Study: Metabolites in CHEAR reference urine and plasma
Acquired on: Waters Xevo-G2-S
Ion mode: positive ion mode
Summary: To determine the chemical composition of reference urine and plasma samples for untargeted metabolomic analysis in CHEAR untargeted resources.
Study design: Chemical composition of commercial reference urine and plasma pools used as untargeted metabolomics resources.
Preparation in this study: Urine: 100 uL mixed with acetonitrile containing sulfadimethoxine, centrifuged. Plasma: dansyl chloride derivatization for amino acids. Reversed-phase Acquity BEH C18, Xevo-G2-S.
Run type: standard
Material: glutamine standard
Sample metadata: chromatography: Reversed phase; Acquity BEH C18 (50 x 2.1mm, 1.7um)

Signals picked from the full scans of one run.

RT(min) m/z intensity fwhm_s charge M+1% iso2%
0.12 245.073 3.4e2 7 - - -
0.14 254.063 6.0e2 11 - - -
0.14 139.985 3.0e2 7 - - -
0.16 259.025 5.4e2 11 - - -
0.16 292.029 4.2e2 12 - - -
0.16 585.069 2.7e2 6 - - -
0.17 172.110 5.5e2 8 - - -
0.17 271.040 2.7e2 5 - - -
0.19 279.092 8.6e2 7 - - -
0.19 288.922 4.5e2 5 - - -
0.19 337.101 4.5e2 8 - - -
0.19 159.970 4.0e2 5 - - -
0.19 254.075 3.7e2 8 - - -
0.19 141.981 1.4e2 8 - - -
0.26 569.053 3.5e2 12 - - -
0.31 430.697 8.5e2 5 - - -
0.31 432.693 8.4e2 5 - - -
0.31 569.076 5.7e2 13 - - -
0.31 958.315 3.4e2 4 - - -
0.31 778.431 2.8e2 5 - - -
0.33 256.820 6.9e2 10 - - -
0.33 547.088 6.4e2 7 - - -
0.33 170.122 6.4e2 7 - - -
0.33 548.619 5.7e2 5 - - -
0.33 296.047 5.4e2 20 - - -
0.33 138.094 4.4e2 4 - - -
0.33 316.775 3.5e2 4 - - -
0.33 778.455 3.3e2 5 - - -
0.33 586.050 2.4e2 7 - - -
0.33 313.007 2.1e2 12 - - -
0.35 374.733 6.1e2 4 - - -
0.35 156.132 5.8e2 9 - - -
0.35 784.485 1.6e2 5 - - -
0.36 59.049 7.5e2 11 - - -
0.36 111.048 3.4e2 5 - - -
0.36 136.075 2.8e2 10 - - -
0.36 143.058 2.2e2 7 - - -
0.38 229.134 8.1e2 5 - - -
0.38 229.152 6.6e2 11 - - -
0.38 236.069 2.3e2 5 - - -
0.38 80.950 2.2e2 9 - - -
0.38 525.085 2.1e2 8 - - -
0.40 172.119 5.8e2 8 - - -
0.40 174.119 4.1e2 5 - - -
0.42 130.070 5.6e2 8 - - -
0.42 276.045 4.5e2 18 - - -
0.42 157.077 4.5e2 9 - - -
0.42 157.097 3.4e2 8 - - -
0.42 308.847 2.2e2 12 - - -
0.42 365.138 1.6e2 15 - - -
0.42 250.888 1.5e2 7 - - -
0.43 206.989 4.2e2 6 - - -
0.43 221.012 4.0e2 6 - - -
0.43 276.055 3.8e2 7 - - -
0.43 251.986 2.9e2 12 - - -
0.43 158.088 1.8e2 9 - - -
0.43 858.093 1.8e2 9 - - -
0.45 254.060 6.2e2 19 - - -
0.45 59.052 6.1e2 6 - - -
0.45 259.040 3.3e2 4 - - -
0.45 171.150 3.3e2 14 - - -
0.45 279.118 1.8e2 8 - - -
0.47 221.018 7.3e2 8 - - -
0.47 239.063 5.1e2 11 - - -
0.47 130.066 5.1e2 17 - - -
0.47 154.064 4.8e2 3 - - -
0.47 255.018 3.7e2 7 - - -
0.47 269.029 3.3e2 13 - - -
0.47 585.027 3.0e2 16 - - -
0.47 188.127 2.7e2 11 - - -
0.47 193.952 2.7e2 9 - - -
0.47 280.102 2.6e2 13 - - -
0.47 601.006 1.7e2 12 - - -
0.48 153.058 3.1e2 9 - - -
0.48 274.992 2.6e2 6 - - -
0.48 189.983 2.4e2 7 - - -
0.48 190.934 1.8e2 4 - - -
0.48 337.086 1.8e2 9 - - -
0.50 174.114 5.1e2 6 - - -
0.50 203.971 4.2e2 9 - - -
0.50 271.020 3.0e2 10 - - -
0.50 327.966 2.1e2 9 - - -
0.50 173.120 2.0e2 14 - - -
0.50 191.964 1.9e2 17 - - -
0.50 141.119 1.9e2 10 - - -
0.50 161.006 1.5e2 9 - - -
0.52 858.111 3.7e2 5 - - -
0.52 117.089 3.7e2 5 - - -
0.52 154.066 3.6e2 4 - - -
0.52 337.118 2.4e2 11 - - -
0.52 296.012 2.3e2 13 - - -
0.52 206.981 2.0e2 13 - - -
0.52 503.117 1.3e2 9 - - -
0.53 327.981 4.8e2 17 - - -
0.53 245.080 4.6e2 6 - - -
0.53 321.126 4.0e2 9 - - -
0.53 257.012 2.1e2 13 - - -
0.55 193.943 5.2e2 11 - - -
0.55 116.049 3.2e2 9 - - -
0.55 349.163 2.0e2 11 - - -
0.55 251.998 1.2e2 9 - - -
0.57 175.979 6.8e2 24 - - -
0.57 292.019 5.9e2 17 - - -
0.57 202.051 4.0e2 12 - - -
0.57 569.083 4.0e2 5 - - -
0.57 137.079 3.3e2 10 - - -
0.57 585.059 3.2e2 16 - - -
0.57 184.020 2.9e2 9 - - -
0.57 337.101 2.8e2 8 - - -
0.57 153.052 2.3e2 14 - - -
0.58 213.161 6.1e2 10 - - -
0.58 118.095 5.3e2 7 - - -
0.58 203.041 4.4e2 6 - - -
0.58 174.118 4.0e2 6 - - -
0.58 547.107 2.8e2 8 - - -
0.60 157.092 5.7e2 5 - - -
0.60 141.110 3.6e2 19 - - -
0.60 137.997 2.5e2 5 - - -
0.60 379.993 1.9e2 16 - - -
0.62 221.023 4.6e2 7 - - -
0.62 239.053 2.5e2 10 - - -
0.62 194.128 1.8e2 6 - - -
0.62 202.036 1.2e2 8 - - -
0.62 874.073 1.1e2 5 - - -
0.64 270.049 8.8e2 5 1 19 -
0.64 585.045 6.1e2 25 - - -
0.64 237.063 3.2e2 12 - - -
0.64 569.092 3.1e2 10 - - -
0.66 601.020 2.6e2 31 - - -
0.66 365.130 2.0e2 13 - - -
0.66 269.025 2.0e2 4 - - -
0.66 276.034 1.7e2 5 - - -
0.67 245.089 2.9e2 9 - - -
0.67 191.972 2.3e2 7 - - -
0.67 275.008 1.8e2 18 - - -
0.67 107.546 1.7e2 8 - - -
0.69 254.066 7.4e2 9 - - -
0.69 137.981 4.7e2 14 - - -
0.69 276.063 2.1e2 10 - - -
0.71 172.958 7.0e2 13 - - -
0.71 296.045 4.5e2 11 - - -
0.71 194.120 4.1e2 7 - - -
0.71 174.950 3.4e2 8 - - -
0.71 274.991 2.4e2 10 - - -
0.71 858.098 2.3e2 9 - - -
0.71 161.003 2.2e2 7 - - -
0.71 541.079 1.5e2 11 - - -
0.72 327.988 4.6e2 11 - - -
0.72 547.077 2.4e2 6 - - -
0.72 842.123 1.4e2 6 - - -
0.74 329.970 1.9e2 11 - - -
0.74 269.035 1.8e2 6 - - -
0.74 98.536 1.3e2 8 - - -
0.76 182.987 7.6e2 8 - - -
0.76 585.023 3.8e2 11 - - -
0.76 158.970 3.2e2 13 - - -
0.76 271.034 2.7e2 7 - - -
0.76 217.107 1.1e2 4 - - -
0.76 259.048 9.3e1 10 - - -
0.78 275.043 5.7e2 12 - - -
0.78 161.021 2.8e2 20 - - -
0.78 139.991 2.3e2 10 - - -
0.78 275.065 2.2e2 8 - - -
0.78 96.963 1.3e2 12 - - -
0.78 275.024 9.9e1 9 - - -
0.79 143.006 7.9e2 27 - - -
0.79 203.976 4.9e2 5 - - -
0.79 585.054 4.7e2 9 - - -
0.79 142.993 4.2e2 9 - - -
0.79 525.112 3.2e2 18 - - -
0.79 141.955 2.4e2 9 - - -
0.79 172.968 2.3e2 9 - - -
0.81 290.057 2.5e2 9 - - -
0.81 203.965 2.4e2 5 - - -
0.81 154.063 2.2e2 15 - - -
0.83 601.008 2.3e2 11 - - -
0.83 107.542 2.1e2 14 - - -
0.83 525.088 1.5e2 8 - - -
0.84 194.116 5.5e2 16 - - -
0.84 167.008 5.4e2 6 - - -
0.84 229.155 4.8e2 13 - - -
0.84 327.968 4.4e2 17 - - -
0.84 118.095 4.0e2 7 - - -
0.84 161.011 3.4e2 11 - - -
0.84 255.008 2.6e2 18 - - -
0.84 255.949 1.9e2 12 - - -
0.86 184.020 5.3e2 10 - - -
0.86 547.077 2.3e2 20 - - -
0.86 569.105 2.1e2 13 - - -
0.86 541.083 2.0e2 18 - - -
0.86 501.138 1.2e2 6 - - -
0.88 279.084 8.7e2 11 - - -
0.88 186.964 2.7e2 7 - - -
0.88 291.043 2.0e2 8 - - -
0.89 182.981 9.1e2 9 - - -
0.89 172.106 3.8e2 8 - - -
0.89 275.033 1.8e2 8 - - -
0.89 296.055 1.4e2 7 - - -
0.91 312.005 8.7e2 8 - - -
0.91 253.091 2.3e2 4 - - -
0.91 859.093 1.0e2 14 - - -
0.93 158.965 7.5e2 8 - - -
0.93 157.086 5.8e2 15 - - -
0.93 291.026 4.7e2 14 - - -
0.93 141.964 2.6e2 14 - - -
0.93 239.069 2.4e2 14 - - -
0.93 167.028 1.7e2 9 - - -
0.93 585.011 1.3e2 8 - - -
0.94 140.069 5.0e2 9 - - -
0.94 221.025 2.7e2 4 - - -
0.94 301.077 1.8e2 8 - - -
0.97 254.067 7.5e2 20 - - -
0.97 502.118 4.7e2 8 - - -
0.97 327.980 4.7e2 11 - - -
0.97 172.962 3.8e2 7 - - -
0.97 273.035 3.8e2 5 - - -
0.97 144.003 3.7e2 12 - - -
0.97 139.990 2.6e2 7 - - -
0.97 238.045 2.5e2 22 - - -
0.98 157.081 5.0e2 29 - - -
0.98 236.929 1.9e2 9 - - -
1.00 137.996 5.3e2 12 - - -
1.00 254.076 4.7e2 6 - - -
1.00 276.045 4.1e2 18 - - -
1.00 172.116 3.0e2 11 - - -
1.00 569.058 2.3e2 7 - - -
1.02 178.124 5.2e2 22 - - -
1.02 279.080 4.3e2 9 - - -
1.02 525.093 3.0e2 9 - - -
1.02 102.036 1.7e2 4 - - -
1.03 337.103 3.7e2 14 - - -
1.05 143.997 7.2e2 25 - - -
1.05 569.077 5.8e2 13 - - -
1.05 288.916 2.4e2 7 - - -
1.07 327.974 5.0e2 17 - - -
1.07 167.003 3.5e2 9 - - -
1.07 104.110 1.6e2 17 - - -
1.08 272.032 9.0e2 20 - - -
1.08 296.019 6.0e2 16 - - -
1.08 171.988 2.9e2 10 - - -
1.08 601.014 2.7e2 9 - - -
1.08 178.128 2.7e2 9 - - -
1.08 90.524 2.0e2 10 - - -
1.10 141.959 4.3e2 25 - - -
1.10 301.065 1.4e2 6 - - -
1.12 118.085 6.3e2 27 - - -
1.12 547.089 4.3e2 10 - - -
1.12 254.057 2.6e2 7 - - -
1.12 312.028 1.9e2 17 - - -
1.12 229.125 1.7e2 10 - - -
1.14 279.097 6.3e2 6 - - -
1.14 271.034 4.8e2 5 - - -
1.14 292.029 3.9e2 9 - - -
1.14 130.968 2.2e2 9 - - -
1.14 184.989 1.7e2 6 - - -
1.15 182.985 7.9e2 17 - - -
1.15 251.046 5.9e2 6 - - -
1.15 186.947 2.2e2 8 - - -
1.15 272.013 2.1e2 9 - - -
1.15 276.033 1.8e2 9 - - -
1.15 268.077 1.5e2 9 - - -
1.17 194.121 4.7e2 12 - - -
1.17 275.040 4.6e2 13 - - -
1.17 569.070 4.2e2 5 - - -
1.17 291.038 3.0e2 9 - - -
1.19 271.046 2.8e2 9 - - -
1.19 273.059 2.8e2 8 - - -
1.19 236.940 2.7e2 14 - - -
1.19 296.057 2.0e2 9 - - -
1.20 140.070 4.9e2 9 - - -
1.20 144.001 4.3e2 12 - - -
1.22 229.134 5.6e2 6 - - -
1.22 524.087 4.4e2 8 - - -
1.22 279.022 3.0e2 10 - - -
1.22 327.990 2.9e2 11 - - -
1.22 104.106 2.1e2 29 - - -
1.22 420.132 2.0e2 4 - - -
1.24 503.119 8.9e2 8 - - -
1.24 585.049 6.7e2 18 - - -
1.24 229.151 3.7e2 10 - - -
1.24 238.049 1.4e2 7 - - -
1.25 273.048 8.7e2 13 - - -
1.25 118.093 4.5e2 8 - - -
1.25 172.959 4.2e2 5 - - -
1.25 601.021 2.4e2 13 - - -
1.25 139.077 1.8e2 10 - - -
1.28 137.985 7.5e2 16 - - -
1.28 90.528 5.4e2 12 - - -
1.28 270.532 3.3e2 6 - - -
1.29 250.058 7.4e2 3 - - -
1.29 194.113 4.7e2 10 - - -
1.29 172.119 2.3e2 7 - - -
1.31 137.994 7.8e2 10 - - -
1.31 503.083 5.3e2 9 - - -
1.31 186.959 3.6e2 11 - - -
1.31 521.064 3.4e2 6 - - -
1.31 168.088 3.2e2 8 - - -
1.31 102.032 2.1e2 10 - - -
1.33 279.092 8.3e2 9 - - -
1.33 229.139 4.9e2 5 - - -
1.33 545.079 4.8e2 8 - - -
1.33 546.176 4.0e2 9 - - -
1.33 504.103 4.0e2 7 - - -
1.33 569.080 4.0e2 8 - - -
1.33 613.063 1.8e2 5 - - -
1.34 268.062 6.4e2 11 - - -
1.34 500.098 5.9e2 6 - - -
1.34 292.027 3.8e2 8 - - -
1.34 420.119 3.3e2 10 - - -
1.36 443.140 6.2e2 8 - - -
1.36 272.037 5.5e2 12 - - -
1.36 291.019 3.6e2 7 - - -
1.36 250.043 3.5e2 14 - - -
1.36 524.117 3.2e2 7 - - -
1.38 312.013 8.6e2 10 - - -
1.38 499.080 7.4e2 5 - - -
1.38 502.151 6.2e2 11 - - -
1.38 587.051 2.6e2 7 - - -
1.38 421.164 2.3e2 10 - - -
1.39 752.156 5.7e2 5 - - -
1.39 774.168 5.3e2 6 - - -
1.41 765.185 9.4e2 9 - - -
1.41 753.211 6.5e2 11 - - -
1.41 1003.232 4.8e2 6 - - -
1.41 773.152 4.4e2 7 - - -
1.41 648.613 4.1e2 6 - - -
1.41 774.145 4.1e2 10 - - -
1.41 569.062 3.2e2 20 - - -
1.43 766.190 9.2e2 17 - - -
1.43 145.068 6.8e2 18 - - -
1.43 582.105 4.9e2 9 - - -
1.43 778.149 4.5e2 7 - - -
1.44 259.018 8.3e2 11 - - -
1.44 756.683 7.8e2 5 - - -
1.44 777.179 7.6e2 11 - - -
1.44 878.693 6.1e2 27 - - -
1.44 1172.613 6.0e2 7 3 158 -
1.44 170.096 4.9e2 26 - - -
1.44 1004.191 4.5e2 7 - - -
1.44 156.077 4.3e2 5 - - -
1.44 630.158 3.9e2 5 - - -
1.44 1016.241 3.5e2 14 - - -
1.44 648.120 2.9e2 13 - - -
1.46 1089.632 9.0e2 4 - - -
1.46 765.207 8.7e2 8 - - -
1.46 292.017 7.2e2 10 - - -
1.46 629.674 7.0e2 5 2 68 -
1.46 1008.255 6.5e2 21 - - -
1.46 327.978 6.3e2 8 - - -
1.46 128.058 5.6e2 9 - - -
1.46 1016.725 4.1e2 14 - - -
1.46 1008.299 3.6e2 7 - - -
1.46 650.632 2.6e2 8 - - -
1.46 1043.199 2.5e2 8 - - -
1.48 1173.979 8.5e2 19 - - -
1.48 752.173 6.4e2 23 - - -
1.48 754.762 6.2e2 7 - - -
1.48 757.234 5.7e2 6 - - -
1.48 765.135 5.6e2 18 - - -
1.48 640.154 5.6e2 6 - - -
1.48 1005.951 5.3e2 11 - - -
1.48 753.649 5.0e2 6 - - -
1.48 1090.246 5.0e2 7 - - -
1.48 1180.583 4.3e2 7 - - -
1.48 1172.551 3.3e2 11 - - -
1.50 1088.906 8.9e2 10 - - -
1.50 880.157 6.3e2 6 - - -
1.50 1173.359 4.3e2 24 - - -
1.50 891.164 3.3e2 8 - - -
1.50 899.694 2.8e2 5 - - -
1.50 59.123 2.8e2 10 - - -
1.50 504.095 2.5e2 6 - - -
1.51 639.627 7.6e2 16 - - -
1.51 1174.298 7.4e2 9 - - -
1.51 1089.233 6.8e2 18 3 128 -
1.51 1088.937 6.4e2 21 - - -
1.51 1090.658 5.0e2 7 - - -
1.51 1012.908 4.4e2 11 - - -
1.51 629.625 4.2e2 9 - - -
1.51 1171.945 4.1e2 17 - - -
1.51 1005.897 3.1e2 8 - - -
1.51 1174.035 2.7e2 8 - - -
1.53 1006.772 8.8e2 29 - - -
1.53 878.728 6.7e2 21 - - -
1.53 640.142 5.8e2 8 - - -
1.53 881.731 5.5e2 13 - - -
1.53 1172.573 5.2e2 21 - - -
1.53 777.170 5.2e2 7 - - -
1.53 1089.995 5.1e2 10 3 103 -
1.53 1131.332 5.0e2 8 1 87 -
1.53 1173.884 4.9e2 7 - - -
1.53 1090.612 4.3e2 24 - - -
1.53 1090.552 3.5e2 12 3 132 -
1.53 153.058 3.3e2 11 - - -
1.55 1089.957 9.3e2 7 - - -
1.55 1130.767 9.1e2 19 2 165 -
1.55 879.210 8.9e2 4 - - -
1.55 1004.253 8.6e2 6 - - -
1.55 292.022 8.2e2 22 - - -
1.55 525.114 7.9e2 14 - - -
